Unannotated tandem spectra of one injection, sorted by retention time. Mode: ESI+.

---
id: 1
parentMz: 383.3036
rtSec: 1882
x: [122.9287,233.1282,239.1623,243.1888,247.1602,267.3032,317.3344,323.2743,324.2621,327.2032,341.1844,347.2395,365.3989,366.3065]
RelativeIntensity: [9,9,7,8,8,8,8,18,7,39,14,15,100,22]

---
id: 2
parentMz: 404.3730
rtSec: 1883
x: [137.0187,138.0219,329.2425,330.2460]
RelativeIntensity: [23,4,16,100]

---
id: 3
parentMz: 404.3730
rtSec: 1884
x: [136.8869,137.9745,320.3274,329.3209,330.2673,331.2835,341.7077,387.2314]
RelativeIntensity: [18,3,3,21,100,6,2,5]

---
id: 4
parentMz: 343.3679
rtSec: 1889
x: [81.0963,95.0861,97.0524,109.1132,123.0311,124.0960,251.2789,268.2961,269.2329,286.3099,287.3104,298.2492,311.3239,325.3716]
RelativeIntensity: [15,24,30,17,17,16,17,26,70,27,100,36,29,38]

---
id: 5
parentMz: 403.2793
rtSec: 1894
x: [137.0185,329.2425,403.2793]
RelativeIntensity: [22,100,13]

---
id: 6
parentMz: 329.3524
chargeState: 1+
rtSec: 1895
x: [98.9840,123.0428,203.1452,226.8864,236.9959,255.1177,268.2649,311.3150]
RelativeIntensity: [100,7,10,9,8,11,12,11]

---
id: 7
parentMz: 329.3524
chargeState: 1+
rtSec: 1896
x: [174.9907,183.2147,209.1261,251.0072,253.0497,254.1186,255.2344,268.2169,270.1700,273.2127,284.2445,285.2164,311.2408,312.3770]
RelativeIntensity: [16,10,9,55,100,10,19,16,14,25,81,11,61,15]

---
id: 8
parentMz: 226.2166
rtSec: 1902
x: [72.0903,86.0728,100.1264,111.0478,123.1472,140.1786,150.1676,166.0842,167.1341,168.1693,169.0851,198.2426,208.1900,209.2529]
RelativeIntensity: [25,89,36,12,13,24,11,80,64,16,13,12,100,49]

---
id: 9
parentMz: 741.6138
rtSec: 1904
x: [405.4047,431.3406,457.0724,663.5916,681.6149,682.6166,683.7037,696.3681,703.5782,705.6928,706.6313,719.5485,723.6239,724.5004]
RelativeIntensity: [5,9,8,5,100,18,28,8,9,11,7,5,13,9]

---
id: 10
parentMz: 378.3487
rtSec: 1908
x: [123.0000,139.0358,161.2094,188.2398,222.2805,233.2102,234.1409,239.1382,251.2675,315.2945,319.2426,322.2957,360.3618,361.2311]
RelativeIntensity: [22,24,12,11,29,10,15,12,13,20,21,13,77,100]

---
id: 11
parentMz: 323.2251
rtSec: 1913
x: [95.0853,109.1010,123.1164,137.1327,323.2255]
RelativeIntensity: [1,1,1,1,100]

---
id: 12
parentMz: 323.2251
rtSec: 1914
x: [97.1265,111.0587,123.0491,137.0381,151.0963,155.0898,193.2126,207.1884,239.0533,263.2773,267.1967,287.3574,305.2375,306.2566]
RelativeIntensity: [10,7,9,10,7,8,6,7,9,6,11,9,100,7]

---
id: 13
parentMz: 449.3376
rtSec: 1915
x: [109.1012,149.8055,150.9877,261.1980,308.2914,368.9871,392.3846,409.3839,431.3888,436.8479]
RelativeIntensity: [59,36,45,36,38,38,42,49,100,40]

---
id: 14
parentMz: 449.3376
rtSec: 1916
x: [165.1880,375.4197,376.4107,389.3307,391.4007,393.3062,404.3398,405.9771,407.4930,408.2384,413.4261,431.3850,432.4248,433.0983]
RelativeIntensity: [7,9,7,18,13,30,9,9,7,11,14,100,21,10]

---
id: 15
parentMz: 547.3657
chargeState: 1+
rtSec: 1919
x: [241.0004,263.0264,414.5045,445.7010,484.4773,487.6691,489.4120,502.5511,503.7166,511.8113,512.5010,528.8949,529.6440,530.4855]
RelativeIntensity: [11,15,10,10,15,32,13,25,16,11,11,37,100,54]

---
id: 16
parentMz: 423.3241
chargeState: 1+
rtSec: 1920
x: [291.3432,319.3877,325.1567,349.4038,365.2512,367.3713,377.4553,378.4306,381.3199,382.3942,387.4067,391.4092,405.4117,406.4303]
RelativeIntensity: [4,13,5,4,4,13,6,15,7,27,16,9,100,24]

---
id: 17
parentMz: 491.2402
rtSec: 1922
x: [184.8890,184.9869,206.9762,207.9755,208.9827,223.9779,224.9789,378.1916,379.1942,435.2579,472.9457,487.2099,489.2244,491.2400]
RelativeIntensity: [4,3,2,3,3,8,71,11,15,11,2,11,49,100]

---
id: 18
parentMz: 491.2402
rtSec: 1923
x: [206.9736,378.3241,379.4244,403.3026,431.4834,433.3834,434.3362,435.3263,455.6844,463.4243,473.3854,474.4434,488.5005,489.3412]
RelativeIntensity: [8,5,19,9,8,14,29,100,6,4,36,13,4,11]

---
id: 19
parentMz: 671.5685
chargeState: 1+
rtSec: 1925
x: [286.3430,387.1281,388.3590,444.4966,504.3650,572.6539,573.5829,574.6045,595.6734,612.5070,613.5988,614.5550,653.7990,654.4447]
RelativeIntensity: [100,27,22,81,16,16,50,31,76,37,36,33,58,59]

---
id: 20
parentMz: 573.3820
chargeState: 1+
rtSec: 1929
x: [292.2521,345.2905,473.4330,485.4297,488.8860,509.4184,513.5571,515.4420,528.5981,529.6255,541.4882,554.7190,555.6556,556.5241]
RelativeIntensity: [28,22,21,23,34,23,56,84,73,33,33,29,100,28]

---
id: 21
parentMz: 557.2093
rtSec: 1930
x: [183.1650,340.0459,430.2530,472.3082,497.5300,499.4034,501.2851,511.4958,512.4832,538.4011,539.4441,540.3214,548.7474]
RelativeIntensity: [14,12,2,8,2,3,3,3,4,6,30,100,3]

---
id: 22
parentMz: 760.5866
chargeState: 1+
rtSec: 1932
x: [184.0060,184.8719,575.5737,675.5934,684.7429,702.6135,742.6713,743.7889]
RelativeIntensity: [100,6,11,22,4,5,5,6]

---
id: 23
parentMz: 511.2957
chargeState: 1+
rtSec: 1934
x: [229.2134,275.1307,451.3732,453.2853,465.5137,466.5279,469.2669,471.3110,481.4060,482.4226,493.4837,494.2799,501.3875,502.9459]
RelativeIntensity: [14,73,12,39,42,100,12,70,72,19,81,11,11,25]

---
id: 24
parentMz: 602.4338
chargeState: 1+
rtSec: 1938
x: [318.3335,347.3279,455.3717,490.4736,515.4443,539.4791,543.3582,544.4548,557.4843,566.5172,567.4557,571.7382,584.5292,585.6894]
RelativeIntensity: [34,27,30,26,73,56,30,41,36,39,28,35,100,70]

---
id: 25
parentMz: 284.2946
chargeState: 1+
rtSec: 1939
x: [99.0771,114.1074,166.0988,178.1046,181.9804,197.1770,210.0846,212.1047,222.8939,224.2719,239.1495,242.1760,266.2985,267.2288]
RelativeIntensity: [11,10,28,15,16,14,11,9,17,26,64,24,80,100]

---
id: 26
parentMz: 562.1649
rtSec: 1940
x: [270.2436,288.2541,361.2849,362.2882,379.2909,403.2024,404.2061,405.2091,459.2662,460.2691,461.2708,516.3317,517.3344,562.1620]
RelativeIntensity: [5,4,100,27,5,9,25,7,9,42,31,30,39,58]

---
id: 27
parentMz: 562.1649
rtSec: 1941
x: [361.3185,362.3393,487.5454,515.4856,516.4324,517.3891,543.5389,544.5771,545.3807,554.4018]
RelativeIntensity: [48,9,2,8,76,100,6,9,3,3]

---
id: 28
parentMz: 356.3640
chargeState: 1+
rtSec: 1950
x: [204.8861,231.0427,255.0158,275.0996,282.2379,295.3418,296.3262,297.2379,311.3307,312.3160,322.1308,328.3683,338.4075,339.3220]
RelativeIntensity: [4,8,4,4,5,4,12,6,13,4,4,8,100,27]

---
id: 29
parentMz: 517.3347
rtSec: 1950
x: [347.1406,348.1437,349.1462,403.2022,404.2060,405.2093,460.2684,461.2722,517.3322]
RelativeIntensity: [5,21,18,7,54,100,7,30,3]

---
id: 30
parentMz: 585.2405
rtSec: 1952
x: [267.2259,301.0479,453.3905,500.2209,512.3172,522.6133,525.6003,527.5613,529.4872,554.5926,566.6594,567.5411,568.5795,570.0104]
RelativeIntensity: [28,23,18,22,13,29,14,14,16,14,31,100,68,13]

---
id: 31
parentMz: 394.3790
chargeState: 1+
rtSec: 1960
x: [109.1408,123.0454,209.1898,234.2169,262.1369,282.0640,291.3177,334.3107,335.1903,336.3927,349.2927,350.2697,376.3005,377.2913]
RelativeIntensity: [14,10,8,11,12,9,11,12,9,30,33,8,100,65]

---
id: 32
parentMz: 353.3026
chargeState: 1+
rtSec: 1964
x: [111.1122,125.1455,149.1526,151.0958,191.0998,193.1610,207.2223,241.2812,291.2794,297.2203,309.2995,317.3419,335.3663,336.3422]
RelativeIntensity: [10,9,9,9,22,11,8,8,9,8,9,55,100,49]

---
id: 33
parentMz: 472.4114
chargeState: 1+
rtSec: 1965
x: [164.8814,251.1937,329.2037,345.2303,346.2380,387.2980,409.4281,413.3959,414.2793,416.3190,417.2568,427.4105,454.3165,455.4185]
RelativeIntensity: [8,7,10,46,100,14,21,7,17,10,56,14,50,24]

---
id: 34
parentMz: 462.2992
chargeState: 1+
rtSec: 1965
x: [120.9819,137.0008,138.9927,148.9881,162.0088,163.0040,178.0274,179.0353]
RelativeIntensity: [7,33,14,2,92,27,100,55]

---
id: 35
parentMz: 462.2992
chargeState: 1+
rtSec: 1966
x: [120.9451,121.9868,136.9349,161.9294,162.9901,177.9523,178.9877,319.2711,399.4442,405.3285,421.3329,443.7995,444.7303,445.4053]
RelativeIntensity: [7,3,22,37,5,100,17,24,4,5,4,8,42,46]

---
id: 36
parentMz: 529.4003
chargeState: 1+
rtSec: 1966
x: [164.9204,211.0519,267.1149,361.1562,417.2188,473.2815]
RelativeIntensity: [12,10,17,9,100,93]

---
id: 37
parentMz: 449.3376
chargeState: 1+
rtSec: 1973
x: [335.3693,349.3651,365.2327,375.3415,376.3115,389.3643,391.3960,393.3690,404.4792,406.3715,408.3924,413.4284,431.4364,432.4915]
RelativeIntensity: [9,7,8,9,7,30,14,10,15,9,10,9,100,17]

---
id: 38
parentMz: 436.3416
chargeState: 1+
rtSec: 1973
x: [98.9839,113.8733,149.0233,151.0104,167.0340,184.0727,221.0322,244.8026,349.2050]
RelativeIntensity: [12,7,100,7,9,11,6,7,7]

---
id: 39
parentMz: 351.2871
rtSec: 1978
x: [125.0275,137.0070,151.1175,165.1081,193.1984,231.2157,249.2595,267.2119,281.3466,291.2147,315.3872,323.3788,333.3793,334.3592]
RelativeIntensity: [8,10,15,21,11,9,14,9,7,7,24,8,100,11]

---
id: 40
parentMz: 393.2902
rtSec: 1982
x: [71.0265,113.0810,114.1179,148.9273,149.9570,150.9606,167.9928,169.0058,279.0948,280.1497,281.1192,335.3249,375.3532,376.3382]
RelativeIntensity: [13,31,24,79,70,36,19,14,17,63,100,26,38,24]

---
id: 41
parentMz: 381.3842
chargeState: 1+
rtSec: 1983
x: [95.1147,193.2221,243.1942,297.1896,319.1223,321.2943,322.2845,323.3523,336.3863,339.3018,345.3236,349.3151,363.2806,364.3932]
RelativeIntensity: [6,6,6,7,6,12,6,7,16,7,18,18,100,25]

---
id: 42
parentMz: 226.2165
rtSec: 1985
x: [121.0028,126.1504,128.9902,136.1767,141.1551,166.1739,167.1603,181.2132,184.0309,185.0839,191.1620,208.1166,209.2337,209.8684]
RelativeIntensity: [4,4,6,5,10,47,25,11,6,13,5,100,85,5]

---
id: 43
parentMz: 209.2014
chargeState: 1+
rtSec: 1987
x: [80.9333,89.0864,100.1011,107.0120,135.1428,139.0536,141.1471,148.9464,151.1321,167.0214,167.9326,177.1226,182.1786,191.1268]
RelativeIntensity: [3,4,3,3,4,3,4,37,11,26,5,8,8,100]

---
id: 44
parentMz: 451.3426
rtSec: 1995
x: [125.1284,126.1155,193.1611,329.2831,366.0305,369.2885,391.4318,392.4520,405.3940,410.3718,419.4530,433.4596,434.4348,435.2237]
RelativeIntensity: [4,4,6,5,4,5,9,6,5,4,6,100,14,5]

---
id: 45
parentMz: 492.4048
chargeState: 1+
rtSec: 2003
x: [126.9604,155.1670,184.0222,364.3426,376.7299,410.0954,418.1569,432.4096,447.3375,448.5225,460.3411,474.5607,475.4324,484.2393]
RelativeIntensity: [13,14,15,21,17,14,20,45,61,17,13,99,100,20]

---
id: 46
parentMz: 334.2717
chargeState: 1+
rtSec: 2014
x: [128.9535,141.8458,142.9033,202.1346,212.1482,261.3198,334.2732]
RelativeIntensity: [13,5,4,4,4,5,100]

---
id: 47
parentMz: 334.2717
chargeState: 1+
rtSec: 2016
x: [94.9759,124.1089,136.0116,152.1032,193.1740,204.0974,220.2788,220.9629,243.2291,250.2836,290.1770,300.2409,316.3271,317.3351]
RelativeIntensity: [10,12,18,12,15,20,16,32,14,13,13,13,100,75]

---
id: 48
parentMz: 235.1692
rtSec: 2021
x: [81.0001,95.0800,104.9842,109.0598,119.0560,129.0424,135.0851,151.1698,162.1438,179.1681,193.1684,203.2375,207.2206,217.2545]
RelativeIntensity: [5,8,9,18,17,18,16,10,8,28,38,7,6,100]

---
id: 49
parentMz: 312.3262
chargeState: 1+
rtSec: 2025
x: [97.0344,110.1287,165.1615,214.1703,226.7448,240.2227,242.2590,254.2459,256.2591,266.2974,276.3087,284.2745,294.3090,295.2287]
RelativeIntensity: [18,18,30,28,62,22,24,22,25,32,59,19,100,50]

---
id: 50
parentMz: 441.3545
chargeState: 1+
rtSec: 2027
x: [269.2097,311.2456,329.1881,339.2845,355.2158,357.1360,367.2653,383.2130,385.3345,395.3339,396.3817,399.2484,423.3772,424.3997]
RelativeIntensity: [6,9,7,6,7,6,11,6,100,13,6,5,43,12]

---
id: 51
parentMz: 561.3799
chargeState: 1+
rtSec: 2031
x: [441.5176,449.2780,487.2780,498.3462,501.3484,503.2648,504.0113,514.6617,516.4089,525.5074,531.3101,543.4276,544.4937,553.3930]
RelativeIntensity: [19,8,9,11,25,7,9,13,14,13,7,100,22,6]

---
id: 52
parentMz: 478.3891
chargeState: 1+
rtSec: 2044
x: [128.8987,149.0192,296.2354,362.3527,393.0705,405.4863,418.3018,419.4119,432.5258,433.3475,436.4995,460.3198,461.4171,478.3945]
RelativeIntensity: [10,12,9,11,21,9,12,14,16,18,9,100,50,72]

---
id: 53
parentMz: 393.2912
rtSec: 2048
x: [113.1027,149.0009,149.9467,151.0151,167.9813,263.1951,280.2777,281.1505,333.3605,335.3576,337.3324,351.4298,375.3574,376.3401]
RelativeIntensity: [21,45,62,32,14,12,49,71,12,65,26,19,100,62]

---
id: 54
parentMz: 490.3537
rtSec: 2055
x: [151.1747,329.2127,378.3296,394.9441,405.3459,427.5161,433.1272,434.2988,446.5488,448.5353,455.3650,472.4630,473.3993,482.0438]
RelativeIntensity: [4,13,4,6,5,3,3,5,3,3,24,18,100,5]

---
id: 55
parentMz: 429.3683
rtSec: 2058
x: [208.9896,311.3866,318.9298,341.0344,341.9875,345.3138,355.3294,359.1674,369.2078,371.1162,384.4177,402.1412,411.4077,412.4018]
RelativeIntensity: [9,18,100,73,19,14,9,20,12,29,25,10,53,9]

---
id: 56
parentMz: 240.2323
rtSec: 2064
x: [100.1340,142.1754,150.1195,152.0426,155.1867,156.1163,164.0951,169.2203,180.2048,181.2276,195.1721,204.1189,208.2169,222.1531]
RelativeIntensity: [45,12,15,19,21,12,26,13,20,82,36,13,39,100]

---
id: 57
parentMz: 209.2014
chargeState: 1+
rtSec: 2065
x: [100.1375,109.1115,111.1511,121.1029,125.0131,129.0020,139.1139,147.1859,149.1229,150.0101,152.1443,163.1879,167.1849,191.2037]
RelativeIntensity: [16,4,3,6,3,12,19,4,40,8,6,13,15,100]

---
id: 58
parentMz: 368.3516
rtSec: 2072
x: [111.0830,132.1482,270.2776,282.3332,298.2994,310.1866,323.3995,324.2072,326.3454,333.3896,340.3428,341.1818,350.2916,351.3296]
RelativeIntensity: [5,4,14,19,68,47,6,4,14,4,100,6,91,14]

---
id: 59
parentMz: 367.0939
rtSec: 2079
x: [95.0852,97.1008,109.1015,111.1164,123.1173,128.9529,137.1326,232.0676,268.2614,282.2845,288.0887,349.2220]
RelativeIntensity: [67,92,68,100,80,67,58,46,43,50,39,92]

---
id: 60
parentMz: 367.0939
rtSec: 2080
x: [95.0438,109.0504,112.0712,191.1266,205.2292,212.2292,265.2527,268.2901,309.0406,310.3835,311.3430,331.3449,340.1087,349.3025]
RelativeIntensity: [5,4,4,4,6,6,6,13,69,6,6,19,25,100]

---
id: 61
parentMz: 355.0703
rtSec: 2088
x: [94.9847,267.0731,270.0949,271.2826,284.9744,295.1170,299.1219,313.3878,318.3897,320.3998,326.2529,327.3800,336.3751,337.3375]
RelativeIntensity: [29,100,21,17,79,28,96,46,26,42,20,36,26,76]

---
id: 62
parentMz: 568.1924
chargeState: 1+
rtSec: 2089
x: [371.2094,382.9663,483.5610,508.4869,510.5221,518.6108,519.3124,532.7880,533.5432,539.6620,549.7433,550.6315,551.5511,561.3027]
RelativeIntensity: [47,10,10,23,14,13,100,8,8,16,32,61,48,10]

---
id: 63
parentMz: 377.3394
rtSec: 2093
x: [149.0415,163.1758,191.0774,195.1539,267.1613,293.0381,307.3268,317.3318,318.2038,319.3354,321.3967,349.3476,359.3203,377.3422]
RelativeIntensity: [8,11,10,13,7,15,8,8,8,26,16,7,83,100]

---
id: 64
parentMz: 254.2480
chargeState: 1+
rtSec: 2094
x: [100.0746,128.9417,144.0409,150.0472,154.0388,163.9991,177.1003,184.1185,193.1538,195.0613,212.2428,219.2291,236.2218,237.2121]
RelativeIntensity: [47,25,13,13,19,13,16,20,16,71,14,20,73,100]

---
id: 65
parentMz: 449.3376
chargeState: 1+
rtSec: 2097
x: [135.0905,151.1937,207.1202,221.2092,238.9894,307.3024,335.4109,389.3656,391.2463,404.3377,407.4204,413.4376,431.3773,432.3287]
RelativeIntensity: [3,6,3,3,4,4,3,17,9,7,5,8,100,9]

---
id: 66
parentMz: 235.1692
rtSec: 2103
x: [113.0638,118.1009,119.1099,127.0860,161.1454,165.1046,175.1852,179.9587,189.2420,191.9593,193.0667,199.1203,207.2042,217.2115]
RelativeIntensity: [3,100,5,5,4,9,13,4,18,9,12,4,10,64]

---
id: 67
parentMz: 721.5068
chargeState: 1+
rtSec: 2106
x: [184.0227,353.2457,423.1667,438.2498,497.4334,528.3935,597.6325,603.1471,606.7866,636.5262,662.7809,663.5501,700.9471,703.6551]
RelativeIntensity: [100,13,9,10,14,15,31,13,22,11,12,24,14,39]

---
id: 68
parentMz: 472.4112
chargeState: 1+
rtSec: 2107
x: [218.1140,248.3113,342.3224,346.3206,384.9879,387.3259,409.4302,412.6593,414.4844,417.3276,426.4820,431.4456,454.3150,455.3492]
RelativeIntensity: [18,18,18,32,31,35,24,34,53,76,38,18,100,98]

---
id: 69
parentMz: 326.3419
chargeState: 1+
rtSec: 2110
x: [95.0852,98.9840,100.8515,128.9531,153.0699,164.9201,178.0968,198.1617,228.0911,229.0997,233.0372,309.0698,317.2977,326.3417]
RelativeIntensity: [1,4,1,1,7,2,1,1,1,3,4,3,1,100]

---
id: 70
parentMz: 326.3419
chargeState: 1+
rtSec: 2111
x: [137.1500,175.1756,197.1878,235.2272,239.3043,242.1948,251.0155,252.1482,265.1531,267.1379,269.2589,281.2874,283.2279,309.3391]
RelativeIntensity: [7,11,5,6,5,5,100,5,6,11,4,9,6,20]

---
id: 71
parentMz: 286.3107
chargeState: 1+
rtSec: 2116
x: [114.0590,128.9838,137.0761,177.1103,205.0026,214.9358,217.1139,223.0936,226.1609,240.2035,244.1852,245.0914,268.2924,269.2552]
RelativeIntensity: [3,3,5,6,4,5,4,3,8,10,8,4,100,49]

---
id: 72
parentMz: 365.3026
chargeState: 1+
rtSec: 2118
x: [95.0847,97.1008,102.0412,106.9388,109.1011,123.1171,137.1317,231.1793,313.6697,328.2123,365.3043]
RelativeIntensity: [6,4,2,3,4,7,4,3,3,3,100]

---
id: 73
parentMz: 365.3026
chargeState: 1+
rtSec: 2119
x: [111.0612,121.0685,151.1521,177.2154,193.1781,221.2539,239.1840,245.2244,295.3160,305.2561,307.3221,321.3581,333.2792,348.3661]
RelativeIntensity: [78,52,96,61,52,59,94,63,100,72,55,98,60,77]

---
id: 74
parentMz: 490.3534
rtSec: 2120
x: [195.1772,227.0860,329.3025,357.4411,378.3176,405.1679,431.4059,445.3298,455.4897,459.6934,472.9297,473.5708,474.5073,481.5427]
RelativeIntensity: [6,4,16,4,7,4,4,6,22,4,75,100,9,6]

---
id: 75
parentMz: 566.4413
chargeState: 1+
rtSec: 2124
x: [184.1973,367.3105,369.3417,463.4485,481.1181,485.4699,506.4533,508.4547,529.2452,530.4530,531.5507,548.5674,549.4704,556.6924]
RelativeIntensity: [5,3,100,3,4,4,4,4,3,5,9,27,21,3]

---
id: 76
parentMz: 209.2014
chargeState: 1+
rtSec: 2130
x: [100.0893,121.0349,124.9474,135.1554,139.1508,147.1064,149.1349,163.1577,181.1327,182.1798,191.0389,192.0467,193.0892,206.1257]
RelativeIntensity: [20,11,9,17,13,9,10,10,11,38,100,11,9,10]

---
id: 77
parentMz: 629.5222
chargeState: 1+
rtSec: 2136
x: [363.2740,364.2809,431.3367,461.3348,475.3994,487.3989,500.4058,517.3975,543.4614,556.4685,557.4777,614.5009,629.5228]
RelativeIntensity: [1,1,18,2,8,2,1,33,7,1,1,2,100]

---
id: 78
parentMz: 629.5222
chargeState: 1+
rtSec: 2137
x: [364.2898,431.3720,461.3849,475.4088,487.4571,517.4350,518.4030,543.5106,599.6116]
RelativeIntensity: [3,22,6,6,8,100,6,16,2]

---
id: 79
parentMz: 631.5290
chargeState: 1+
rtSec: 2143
x: [364.2790,431.3356,432.3399,433.3431,462.3332,475.3990,476.4033,477.4046,517.3964,518.4006,519.4028,544.4664,545.4677,631.5294]
RelativeIntensity: [2,4,9,7,1,3,8,4,3,16,18,4,4,100]

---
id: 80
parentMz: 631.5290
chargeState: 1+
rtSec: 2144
x: [432.3837,433.3961,475.4859,476.5011,477.4519,488.5125,489.4876,517.4625,518.4946,519.4979,520.4578,544.5860,545.5382,613.6830]
RelativeIntensity: [17,12,4,9,8,4,6,9,59,100,4,9,15,4]

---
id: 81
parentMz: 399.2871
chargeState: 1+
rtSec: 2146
x: [199.0819,209.1916,255.2388,273.2465,287.2861,296.3578,299.2108,311.3001,325.2893,339.2602,341.3379,343.3992,353.3988,381.3737]
RelativeIntensity: [17,4,21,10,4,9,100,4,4,15,4,4,13,69]

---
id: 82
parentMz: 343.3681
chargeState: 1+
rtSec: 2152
x: [131.0253,135.9474,157.8652,181.0160,182.9849,198.8681,227.9666,240.2322,243.7786,259.2055]
RelativeIntensity: [63,90,56,71,60,87,56,100,60,99]

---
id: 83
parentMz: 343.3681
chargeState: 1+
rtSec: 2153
x: [240.2722,243.1510,255.1361,259.2101,266.2915,268.1870,279.3416,283.2625,287.0777,290.2729,299.3055,312.6726,325.3024,326.7275]
RelativeIntensity: [43,42,7,36,8,10,7,32,53,10,8,8,100,10]

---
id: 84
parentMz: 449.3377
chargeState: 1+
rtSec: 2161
x: [137.0123,141.0628,309.3688,375.2788,389.4190,390.7762,391.3972,404.3712,405.3632,407.4207,413.4781,431.4735,432.3830,433.0860]
RelativeIntensity: [7,7,5,7,16,8,14,6,7,8,10,100,6,10]

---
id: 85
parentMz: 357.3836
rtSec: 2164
x: [197.2208,228.2426,269.9785,273.1789,283.1106,287.1651,297.9587,312.3356,315.1801,316.1619,327.3947,339.4027,340.3287,341.4005]
RelativeIntensity: [10,9,8,12,10,10,9,100,13,10,14,83,75,9]

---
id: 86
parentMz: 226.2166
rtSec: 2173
x: [125.9727,128.8694,138.1233,141.0367,152.1195,154.1263,166.1209,167.1378,180.1911,183.0396,184.1272,190.1854,208.1595,209.0829]
RelativeIntensity: [17,13,25,37,17,13,63,61,16,12,27,13,100,54]

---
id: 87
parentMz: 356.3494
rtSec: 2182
x: [268.2693,338.3938,339.3982]
RelativeIntensity: [2,30,100]

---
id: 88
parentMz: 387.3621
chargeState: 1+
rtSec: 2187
x: [85.0670,111.1320,201.1003,207.1978,215.1754,219.1326,221.1834,233.2114,247.2484,287.2502,301.3139,329.3305,369.4278,370.3501]
RelativeIntensity: [14,8,8,15,8,18,18,25,11,31,8,7,100,32]

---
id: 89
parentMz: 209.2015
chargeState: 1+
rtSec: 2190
x: [100.1140,103.0667,109.0035,113.0460,139.1706,149.1309,149.9990,151.1245,153.1376,166.1651,168.0878,182.1756,183.1353,191.1254]
RelativeIntensity: [6,14,12,9,9,9,9,14,10,8,7,11,7,100]

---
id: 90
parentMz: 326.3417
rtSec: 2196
x: [123.0938,175.0853,227.2039,240.2498,245.0710,251.0551,266.2579,267.1391,268.3336,282.2110,290.2562,308.2061,309.2792,318.0323]
RelativeIntensity: [12,11,8,13,8,100,12,12,14,9,7,67,34,13]

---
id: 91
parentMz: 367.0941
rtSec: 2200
x: [97.0794,109.1268,111.0676,123.0121,137.0442,149.1230,191.1289,205.2463,240.2229,307.3180,309.1294,340.1376,348.3911,349.4128]
RelativeIntensity: [9,10,9,16,16,13,30,14,11,9,57,23,14,100]

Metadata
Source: Homo sapiens
Acquired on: LTQ Orbitrap Velos
Preparation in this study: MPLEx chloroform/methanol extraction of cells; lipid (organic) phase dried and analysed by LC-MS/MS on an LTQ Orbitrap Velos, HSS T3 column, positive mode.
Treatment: mock infection (no virus)
Method: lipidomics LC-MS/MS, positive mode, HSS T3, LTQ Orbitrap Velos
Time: 36 h
Material: primary lung fibroblasts
Project: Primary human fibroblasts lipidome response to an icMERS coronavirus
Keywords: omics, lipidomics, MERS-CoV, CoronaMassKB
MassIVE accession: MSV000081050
